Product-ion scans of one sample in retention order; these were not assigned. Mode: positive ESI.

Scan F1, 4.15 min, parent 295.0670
148.062: 33; 150.079: 35; 154.953: 28; 155.003: 28; 155.043: 30; 159.027: 100; 160.023: 32; 164.931: 29; 170.945: 29; 182.960: 35; 182.984: 38; 198.001: 28; 198.044: 34; 198.923: 32; 201.026: 39; 201.960: 41; 206.010: 33; 214.015: 27; 215.020: 26; 218.971: 32; 221.009: 29; 232.985: 35; 236.974: 32; 238.917: 26; 245.041: 29; 249.996: 33; 250.981: 29; 252.907: 27; 254.884: 41; 257.041: 34; 259.245: 35; 264.956: 38; 268.004: 30; 276.065: 28; 289.012: 29; 292.930: 32

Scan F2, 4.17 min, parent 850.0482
159.032: 38; 174.998: 38; 206.063: 40; 214.010: 58; 254.291: 48; 267.054: 66; 283.047: 37; 322.951: 44; 354.031: 38; 358.110: 38; 361.028: 40; 362.011: 45; 390.015: 42; 429.988: 44; 453.909: 38; 494.959: 38; 521.040: 39; 531.023: 37; 553.989: 44; 559.385: 43; 566.570: 47; 570.952: 45; 571.893: 41; 589.888: 61; 589.927: 38; 606.085: 37; 608.040: 39; 625.511: 38; 633.448: 43; 633.954: 56; 645.360: 46; 668.461: 47; 710.815: 45; 734.387: 51; 808.002: 100; 808.121: 39

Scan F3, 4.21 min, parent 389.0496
116.006: 43; 137.053: 47; 148.002: 41; 150.058: 100; 170.012: 38; 174.008: 35; 179.052: 36; 188.019: 41; 191.993: 38; 192.997: 39; 196.037: 36; 198.010: 36; 198.044: 47; 214.015: 36; 215.018: 42; 216.015: 51; 216.949: 45; 232.010: 48; 235.021: 39; 241.030: 56; 242.007: 35; 242.926: 47; 250.887: 37; 255.049: 36; 266.035: 44; 267.060: 35; 297.996: 36; 308.868: 48; 330.014: 37; 338.031: 43; 340.049: 41; 351.951: 44; 355.080: 41; 359.002: 50; 371.049: 38; 371.911: 36

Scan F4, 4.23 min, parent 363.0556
98.980: 27; 109.986: 27; 110.034: 29; 118.084: 30; 128.981: 28; 133.033: 32; 134.047: 31; 135.033: 34; 136.932: 27; 150.982: 28; 152.054: 100; 165.097: 30; 170.011: 32; 186.997: 32; 188.023: 32; 188.051: 25; 198.996: 33; 199.993: 39; 201.876: 25; 227.102: 38; 237.053: 39; 244.075: 24; 268.053: 24; 270.883: 24; 290.055: 28; 302.931: 25; 303.046: 27; 304.019: 24; 314.915: 28; 319.053: 27; 321.085: 40; 324.002: 28; 341.936: 25; 345.006: 24; 359.945: 27; 363.053: 47

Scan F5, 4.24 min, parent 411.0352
104.994: 24; 131.977: 25; 133.048: 32; 137.048: 28; 137.983: 27; 138.971: 28; 164.929: 22; 169.987: 23; 170.016: 24; 179.987: 20; 188.024: 23; 189.976: 23; 191.997: 37; 199.038: 24; 204.965: 23; 208.872: 24; 235.993: 100; 236.020: 28; 242.038: 30; 258.986: 35; 267.081: 22; 274.100: 21; 275.019: 20; 275.940: 21; 279.077: 29; 294.099: 28; 295.106: 23; 311.979: 22; 321.944: 22; 326.064: 24; 349.965: 26; 361.010: 24; 363.978: 23; 367.008: 22; 390.998: 23; 397.151: 22

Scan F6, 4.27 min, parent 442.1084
60.898: 15; 103.063: 11; 121.884: 10; 137.047: 10; 150.984: 12; 164.928: 11; 182.031: 10; 184.075: 11; 194.023: 12; 195.000: 10; 197.937: 15; 198.038: 100; 199.027: 12; 199.049: 10; 201.038: 10; 211.012: 16; 213.890: 15; 250.038: 10; 252.920: 13; 264.023: 12; 267.045: 10; 267.070: 27; 267.095: 14; 268.125: 13; 307.005: 13; 324.912: 12; 329.975: 13; 330.001: 12; 335.969: 10; 347.063: 10; 353.018: 13; 383.917: 11; 395.940: 13; 424.153: 10; 424.973: 12; 436.009: 11

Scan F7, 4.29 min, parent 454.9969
110.007: 44; 112.058: 40; 170.012: 100; 176.927: 53; 182.957: 73; 183.962: 44; 187.918: 51; 188.038: 47; 193.976: 53; 220.020: 48; 220.932: 59; 221.006: 44; 244.031: 42; 245.032: 43; 247.038: 43; 267.045: 43; 270.975: 57; 279.033: 49; 285.044: 42; 285.931: 41; 295.988: 45; 302.959: 43; 314.012: 58; 322.808: 53; 325.988: 41; 330.014: 41; 339.975: 41; 355.038: 48; 368.884: 42; 370.042: 51; 382.943: 43; 409.498: 46; 438.966: 47; 446.055: 44; 453.125: 41; 453.206: 42

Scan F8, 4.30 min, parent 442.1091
106.009: 11; 106.047: 10; 159.035: 9; 169.050: 10; 190.165: 14; 197.010: 11; 198.037: 100; 198.058: 9; 199.035: 19; 199.055: 11; 200.069: 11; 211.015: 8; 225.938: 11; 245.079: 11; 247.056: 10; 261.987: 13; 267.057: 35; 269.068: 9; 270.039: 11; 287.012: 9; 289.043: 10; 293.945: 8; 302.063: 12; 306.945: 9; 308.085: 9; 309.077: 11; 320.034: 11; 324.898: 9; 325.020: 9; 325.956: 10; 330.001: 8; 345.900: 11; 346.013: 9; 347.025: 9; 377.948: 9; 405.985: 9

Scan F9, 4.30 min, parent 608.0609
113.037: 45; 138.060: 46; 152.053: 47; 157.127: 45; 159.029: 51; 182.963: 41; 191.987: 78; 198.038: 85; 205.078: 42; 216.018: 47; 229.035: 45; 232.989: 39; 234.963: 40; 245.066: 51; 247.801: 45; 267.057: 100; 283.026: 42; 293.005: 40; 307.022: 42; 349.950: 46; 355.083: 40; 357.963: 39; 363.041: 44; 364.049: 46; 400.069: 52; 429.123: 40; 430.042: 43; 430.112: 47; 433.012: 67; 434.001: 53; 435.946: 43; 439.524: 39; 466.935: 41; 470.556: 48; 484.119: 40; 519.077: 43

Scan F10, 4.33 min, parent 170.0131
86.905: 57; 98.988: 41; 107.039: 64; 108.961: 44; 114.969: 68; 116.046: 73; 116.926: 51; 119.002: 75; 126.022: 60; 126.975: 79; 128.022: 79; 128.990: 80; 134.943: 52; 136.931: 52; 145.015: 87; 148.006: 77; 150.062: 48; 150.981: 100; 152.949: 91; 155.045: 76; 166.052: 77; 170.011: 59

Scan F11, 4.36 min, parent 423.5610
51.030: 8; 52.964: 7; 113.034: 20; 130.050: 8; 134.044: 9; 156.014: 8; 176.055: 10; 177.055: 13; 188.021: 8; 188.947: 8; 191.975: 8; 198.037: 26; 202.000: 9; 211.012: 8; 229.044: 9; 232.015: 16; 243.969: 10; 245.070: 10; 247.042: 100; 248.067: 8; 281.025: 8; 285.968: 9; 289.980: 8; 294.983: 8; 300.031: 8; 316.013: 9; 328.002: 8; 336.040: 13; 340.969: 8; 341.921: 9; 342.995: 9; 347.028: 8; 350.035: 23; 362.234: 9; 371.018: 8; 408.113: 9

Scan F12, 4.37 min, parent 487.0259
83.903: 26; 97.991: 36; 109.996: 30; 136.944: 31; 145.950: 28; 152.054: 26; 158.041: 27; 170.013: 48; 176.047: 41; 187.980: 30; 188.020: 46; 191.990: 26; 206.059: 29; 234.043: 68; 259.995: 30; 268.030: 46; 277.008: 30; 287.986: 27; 289.036: 29; 302.074: 27; 323.902: 26; 328.041: 29; 328.978: 32; 330.969: 28; 336.038: 30; 338.949: 30; 349.429: 34; 364.053: 27; 389.056: 100; 390.041: 31; 392.048: 33; 392.453: 31; 397.988: 30; 410.952: 28; 427.016: 29; 444.981: 30

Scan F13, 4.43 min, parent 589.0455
90.079: 36; 97.987: 38; 115.037: 36; 134.055: 32; 153.044: 32; 191.011: 38; 198.040: 40; 199.026: 31; 200.932: 35; 212.995: 36; 214.988: 31; 227.063: 38; 245.063: 46; 255.992: 32; 260.088: 31; 270.000: 36; 311.063: 44; 316.936: 45; 322.854: 32; 331.978: 34; 346.011: 34; 351.023: 35; 358.031: 33; 383.998: 38; 407.501: 42; 409.502: 33; 411.026: 62; 412.485: 42; 416.000: 34; 416.023: 44; 417.039: 33; 424.046: 40; 426.996: 100; 431.523: 33; 443.120: 35; 458.062: 32

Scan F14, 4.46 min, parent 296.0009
109.098: 39; 113.033: 34; 118.915: 35; 134.071: 33; 134.975: 42; 159.042: 36; 164.977: 35; 166.962: 35; 171.992: 36; 180.005: 76; 181.996: 44; 182.958: 100; 186.954: 41; 195.018: 45; 207.012: 50; 212.004: 39; 212.981: 33; 216.984: 46; 218.978: 54; 223.220: 33; 224.007: 35; 224.025: 40; 226.996: 36; 228.035: 35; 230.976: 39; 238.911: 33; 239.975: 40; 242.035: 34; 248.996: 34; 249.992: 41; 252.000: 39; 254.967: 43; 255.141: 44; 255.984: 39; 264.038: 35; 277.991: 45

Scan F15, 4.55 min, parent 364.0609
100.932: 31; 111.040: 34; 113.036: 45; 128.983: 42; 135.040: 38; 152.051: 100; 153.056: 35; 155.023: 34; 168.002: 35; 178.037: 34; 182.954: 34; 185.993: 31; 188.032: 44; 192.026: 40; 202.960: 34; 208.019: 36; 214.002: 41; 230.030: 33; 231.002: 32; 234.945: 48; 239.954: 39; 241.985: 39; 249.997: 35; 250.022: 35; 251.956: 33; 258.969: 43; 280.947: 35; 286.032: 32; 302.022: 43; 311.928: 33; 315.007: 36; 329.004: 33; 329.888: 38; 332.990: 45; 344.027: 40; 362.038: 37

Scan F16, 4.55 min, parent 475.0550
109.989: 43; 120.067: 42; 134.041: 43; 136.932: 44; 156.012: 40; 157.057: 42; 161.974: 38; 170.013: 54; 176.048: 62; 185.042: 43; 193.006: 47; 200.973: 100; 207.014: 38; 218.991: 43; 220.997: 40; 234.969: 38; 267.077: 43; 267.103: 38; 280.021: 43; 298.009: 38; 299.040: 45; 301.018: 50; 301.055: 41; 302.023: 86; 311.025: 42; 312.007: 38; 315.987: 45; 329.970: 40; 332.965: 43; 336.060: 46; 347.340: 48; 384.931: 45; 389.059: 92; 422.030: 44; 445.010: 49; 446.295: 41

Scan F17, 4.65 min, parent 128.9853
91.001: 80; 96.990: 72; 110.971: 72; 116.935: 84; 119.012: 100; 128.985: 73

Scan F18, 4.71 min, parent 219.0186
98.974: 36; 102.018: 33; 110.976: 83; 119.036: 35; 126.898: 36; 126.965: 39; 128.026: 33; 128.989: 44; 136.994: 40; 143.034: 47; 146.002: 42; 146.989: 39; 152.967: 42; 155.015: 100; 158.013: 33; 163.026: 53; 166.013: 42; 170.011: 34; 173.012: 53; 173.125: 47; 174.991: 75; 175.989: 47; 177.019: 58; 179.017: 42; 187.014: 35; 188.016: 49; 188.969: 37; 190.003: 37; 192.023: 47; 193.003: 33; 197.015: 52; 197.962: 42; 199.990: 43; 200.966: 37; 201.015: 34; 214.001: 41

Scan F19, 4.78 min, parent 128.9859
93.036: 22; 100.990: 31; 105.021: 28; 110.018: 21; 110.975: 100; 112.974: 23; 115.093: 18; 119.023: 27; 128.985: 60

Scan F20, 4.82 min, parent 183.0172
89.076: 29; 97.971: 30; 101.002: 35; 110.979: 28; 112.010: 49; 115.961: 44; 116.016: 15; 116.997: 42; 121.014: 52; 124.999: 34; 125.018: 35; 128.982: 49; 134.027: 75; 134.989: 30; 140.979: 100; 141.960: 37; 141.989: 45; 143.003: 44; 144.068: 55; 146.977: 34; 148.022: 55; 152.987: 31; 162.976: 37; 165.006: 53; 166.957: 9; 167.042: 22; 168.977: 29; 169.019: 47; 173.036: 24; 177.001: 30

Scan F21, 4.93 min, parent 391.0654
87.122: 27; 132.888: 28; 136.978: 19; 143.027: 20; 159.999: 24; 170.009: 27; 172.953: 21; 182.959: 80; 191.993: 21; 196.998: 21; 198.038: 22; 200.970: 100; 201.978: 26; 218.984: 39; 220.997: 21; 236.991: 21; 244.996: 20; 246.088: 21; 248.992: 21; 263.983: 20; 269.030: 21; 272.990: 50; 291.001: 100; 291.065: 24; 292.985: 20; 301.010: 22; 304.035: 40; 309.007: 20; 310.908: 22; 312.316: 21; 316.002: 21; 317.050: 26; 322.049: 25; 342.922: 30; 344.341: 23; 389.202: 20

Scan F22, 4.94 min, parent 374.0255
99.043: 14; 110.969: 15; 113.035: 15; 116.887: 14; 126.028: 15; 126.874: 16; 150.060: 15; 179.017: 23; 180.040: 20; 190.980: 14; 198.037: 100; 199.046: 17; 205.042: 19; 207.002: 15; 210.034: 16; 212.010: 16; 213.977: 16; 220.029: 15; 225.014: 14; 226.952: 15; 229.025: 19; 230.911: 16; 233.979: 22; 246.017: 17; 257.006: 15; 263.954: 23; 280.980: 18; 288.128: 15; 291.038: 22; 296.004: 15; 305.034: 22; 306.980: 19; 307.091: 15; 357.109: 17; 357.978: 22; 371.244: 16

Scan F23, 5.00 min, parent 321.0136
97.972: 22; 137.967: 24; 140.984: 23; 145.012: 23; 146.994: 23; 149.017: 25; 150.977: 21; 169.156: 26; 172.982: 27; 182.122: 22; 182.963: 39; 184.932: 21; 186.988: 22; 188.019: 27; 196.045: 22; 200.968: 57; 203.958: 28; 205.007: 25; 223.021: 23; 223.865: 26; 225.030: 23; 229.025: 26; 232.925: 25; 238.000: 25; 238.031: 100; 239.053: 31; 241.009: 23; 246.966: 28; 248.954: 22; 249.001: 22; 251.975: 30; 267.003: 25; 274.042: 29; 286.133: 27; 308.082: 25; 312.988: 26

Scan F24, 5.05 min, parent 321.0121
113.035: 40; 131.951: 41; 149.987: 40; 153.039: 39; 156.030: 46; 157.986: 77; 169.992: 40; 171.027: 44; 172.976: 40; 173.044: 40; 176.029: 46; 182.954: 49; 184.980: 47; 186.993: 41; 193.946: 47; 199.019: 42; 206.059: 40; 208.022: 44; 212.972: 44; 218.989: 74; 220.179: 40; 220.960: 55; 223.001: 54; 229.013: 48; 232.042: 48; 233.978: 54; 234.911: 43; 238.027: 100; 242.976: 51; 248.972: 43; 249.028: 45; 272.987: 40; 274.040: 55; 277.054: 44; 282.937: 43; 304.074: 59

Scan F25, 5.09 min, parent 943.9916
159.025: 6; 199.033: 11; 209.997: 8; 227.960: 6; 267.056: 14; 283.035: 7; 446.976: 9; 502.887: 8; 502.923: 11; 566.821: 8; 651.416: 14; 656.496: 9; 669.979: 7; 687.973: 7; 692.712: 8; 696.469: 9; 705.018: 8; 705.091: 7; 710.970: 8; 731.023: 10; 735.369: 8; 750.408: 9; 761.007: 7; 767.967: 10; 772.084: 9; 801.363: 7; 806.991: 12; 807.381: 8; 808.551: 13; 821.608: 10; 822.896: 7; 825.917: 7; 830.030: 7; 836.867: 7; 931.951: 7; 943.997: 100

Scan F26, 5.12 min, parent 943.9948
267.058: 21; 426.873: 15; 477.726: 19; 478.892: 16; 507.921: 16; 609.546: 18; 614.885: 14; 623.464: 28; 629.831: 16; 630.455: 12; 652.914: 19; 658.535: 15; 676.940: 27; 693.919: 23; 699.953: 10; 700.069: 15; 710.297: 12; 720.989: 23; 737.014: 12; 739.943: 11; 748.857: 15; 753.369: 24; 755.597: 30; 772.930: 14; 777.519: 17; 779.489: 17; 785.981: 16; 795.049: 15; 796.042: 15; 809.931: 12; 829.527: 20; 849.003: 14; 850.927: 11; 854.045: 12; 912.537: 19; 943.987: 100

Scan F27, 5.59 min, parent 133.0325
87.028: 31; 100.995: 28; 103.083: 35; 105.001: 27; 105.038: 11; 114.033: 23; 115.049: 29; 118.107: 29; 122.020: 25; 133.032: 100

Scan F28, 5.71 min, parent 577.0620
144.046: 20; 152.052: 34; 187.991: 25; 215.014: 18; 269.969: 17; 275.062: 26; 276.961: 18; 287.982: 68; 289.967: 16; 305.001: 16; 305.985: 49; 307.012: 16; 308.002: 20; 320.074: 17; 321.056: 18; 341.043: 21; 348.019: 24; 364.031: 19; 364.069: 56; 369.927: 21; 388.028: 26; 389.065: 22; 399.036: 18; 400.109: 16; 402.014: 23; 404.016: 20; 420.023: 32; 420.062: 17; 421.031: 27; 422.049: 20; 437.975: 17; 453.024: 18; 463.975: 18; 536.974: 18; 549.012: 18; 577.060: 100

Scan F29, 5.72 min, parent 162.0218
100.079: 100; 100.993: 89; 102.940: 61; 109.988: 58; 110.977: 64; 116.978: 88; 123.040: 70; 124.913: 33; 128.001: 53; 128.986: 19; 131.067: 64; 144.001: 64; 144.025: 61; 144.106: 69; 144.971: 23; 146.020: 66; 146.992: 70; 147.042: 83

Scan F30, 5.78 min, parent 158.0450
96.083: 33; 99.008: 17; 100.992: 29; 101.949: 29; 102.054: 35; 106.989: 100; 108.039: 45; 108.961: 26; 115.003: 38; 115.963: 37; 116.033: 35; 116.974: 40; 124.009: 45; 125.026: 35; 125.095: 38; 126.943: 35; 127.976: 32; 129.952: 29; 130.045: 36; 141.949: 25; 146.022: 40; 146.999: 29; 152.958: 30; 154.091: 46; 156.005: 18

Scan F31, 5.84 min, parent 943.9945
198.041: 22; 234.990: 18; 292.067: 18; 308.086: 19; 330.083: 21; 365.075: 19; 386.032: 26; 426.470: 20; 434.030: 33; 468.002: 21; 473.970: 19; 501.483: 19; 566.973: 26; 599.050: 19; 627.079: 29; 642.670: 29; 652.609: 23; 652.664: 38; 653.528: 18; 668.466: 24; 686.003: 23; 701.010: 27; 706.565: 21; 712.004: 21; 727.125: 19; 732.572: 23; 734.522: 18; 745.432: 33; 748.998: 20; 758.990: 19; 760.946: 23; 764.065: 18; 810.463: 23; 827.998: 23; 848.087: 18; 943.996: 100

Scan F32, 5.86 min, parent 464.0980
128.983: 35; 135.030: 51; 136.081: 45; 142.974: 36; 146.034: 33; 150.979: 36; 152.057: 67; 158.016: 39; 170.012: 67; 174.008: 36; 191.118: 33; 205.010: 38; 220.020: 36; 227.075: 36; 232.012: 42; 243.047: 42; 246.017: 43; 261.067: 37; 267.035: 47; 272.978: 34; 276.035: 34; 288.023: 39; 298.892: 33; 308.962: 33; 326.060: 57; 335.049: 100; 336.041: 36; 344.706: 35; 352.980: 46; 360.012: 55; 374.042: 34; 376.071: 52; 389.065: 83; 389.979: 33; 405.048: 35; 409.023: 36

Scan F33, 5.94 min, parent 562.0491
111.105: 54; 137.048: 60; 159.024: 45; 170.028: 51; 188.027: 49; 200.922: 64; 201.986: 54; 258.062: 43; 261.128: 46; 272.965: 100; 281.003: 43; 293.220: 50; 297.097: 46; 332.907: 48; 350.047: 45; 350.862: 49; 353.026: 52; 355.054: 55; 368.017: 51; 383.033: 56; 386.043: 47; 386.995: 49; 396.015: 48; 405.008: 81; 408.047: 58; 409.925: 60; 415.937: 45; 423.011: 46; 429.457: 48; 452.982: 44; 468.953: 45; 470.992: 58; 473.195: 46; 501.038: 49; 512.974: 65; 560.024: 57

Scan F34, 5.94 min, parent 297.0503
98.972: 26; 115.901: 28; 130.046: 40; 136.073: 26; 137.047: 27; 138.002: 31; 152.056: 24; 154.084: 25; 158.997: 26; 159.028: 100; 168.040: 25; 168.998: 24; 174.959: 25; 188.019: 25; 194.950: 24; 199.103: 28; 207.034: 27; 212.966: 28; 213.931: 24; 213.975: 25; 214.976: 27; 218.983: 25; 219.988: 25; 224.022: 27; 230.970: 55; 240.059: 26; 242.078: 27; 249.990: 26; 250.994: 25; 257.239: 46; 258.909: 25; 261.990: 32; 269.977: 27; 270.903: 27; 272.012: 28; 295.147: 25

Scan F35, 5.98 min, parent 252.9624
56.948: 16; 130.054: 17; 137.043: 16; 139.978: 15; 144.947: 16; 146.012: 13; 152.054: 14; 153.034: 15; 158.073: 14; 158.996: 17; 159.077: 17; 163.990: 19; 168.002: 15; 172.987: 16; 177.006: 15; 177.997: 19; 182.984: 15; 183.027: 15; 185.909: 17; 198.924: 32; 199.931: 23; 205.033: 14; 206.030: 17; 206.982: 15; 208.961: 14; 214.883: 17; 216.941: 62; 217.938: 25; 225.000: 16; 226.006: 14; 227.978: 22; 230.984: 13; 234.950: 100; 236.946: 15; 242.917: 14; 252.963: 40

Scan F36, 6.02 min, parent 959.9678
137.040: 23; 137.069: 17; 159.029: 45; 173.037: 23; 178.980: 21; 200.030: 21; 212.969: 21; 245.032: 21; 267.058: 25; 322.162: 22; 389.077: 17; 469.013: 26; 485.073: 34; 576.501: 21; 657.923: 25; 663.940: 19; 697.120: 19; 754.920: 19; 771.846: 18; 780.011: 22; 786.511: 19; 787.040: 30; 787.643: 23; 788.073: 17; 789.542: 19; 796.507: 18; 803.504: 20; 810.033: 19; 828.462: 26; 855.498: 21; 868.482: 24; 872.442: 24; 909.578: 18; 909.974: 25; 957.990: 24; 959.960: 100

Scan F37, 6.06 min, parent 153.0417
74.051: 16; 86.016: 19; 91.020: 24; 106.046: 20; 110.034: 16; 110.070: 28; 110.972: 19; 111.968: 19; 112.004: 19; 114.144: 19; 115.997: 20; 116.941: 14; 118.932: 19; 119.002: 20; 120.986: 15; 124.014: 18; 128.043: 20; 132.002: 19; 132.030: 28; 133.993: 20; 134.941: 30; 135.042: 22; 135.949: 23; 136.014: 35; 136.932: 16; 137.002: 20; 137.990: 22; 140.020: 20; 142.030: 16; 153.040: 100

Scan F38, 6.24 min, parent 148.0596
93.017: 84; 97.987: 51; 98.970: 58; 100.015: 82; 104.050: 19; 110.978: 100; 117.053: 70; 118.027: 84; 118.924: 61; 124.975: 88; 126.966: 75; 128.983: 51; 132.020: 57; 132.084: 55; 143.003: 76

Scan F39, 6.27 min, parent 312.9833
128.039: 21; 134.956: 19; 136.079: 29; 137.040: 41; 140.847: 20; 150.965: 20; 168.015: 24; 174.999: 60; 176.047: 26; 182.961: 56; 200.973: 100; 203.005: 21; 218.984: 82; 220.973: 20; 223.993: 22; 224.970: 26; 236.993: 55; 239.957: 32; 240.102: 20; 241.957: 19; 243.957: 21; 256.273: 21; 258.897: 20; 260.989: 74; 261.945: 19; 266.969: 22; 269.967: 33; 273.931: 19; 273.983: 25; 276.909: 20; 278.944: 19; 282.967: 49; 287.977: 25; 291.011: 24; 296.069: 20; 311.112: 19

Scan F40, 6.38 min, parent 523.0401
128.052: 27; 137.046: 100; 159.025: 24; 162.053: 24; 182.961: 27; 218.980: 29; 253.046: 24; 279.998: 24; 290.940: 32; 290.972: 39; 291.972: 24; 296.333: 24; 299.047: 25; 319.000: 35; 338.909: 24; 349.001: 25; 358.012: 26; 367.015: 41; 380.081: 28; 382.442: 26; 383.166: 24; 387.008: 33; 388.991: 36; 402.986: 30; 405.012: 44; 411.348: 27; 434.474: 38; 439.032: 32; 439.062: 26; 445.025: 24; 446.925: 39; 452.500: 36; 456.935: 30; 498.489: 30; 498.982: 47; 523.046: 24

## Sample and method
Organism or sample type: Mus musculus
Instrument: maXis
This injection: material: brain
Project: Autism MIA mouse model 20140808
MassIVE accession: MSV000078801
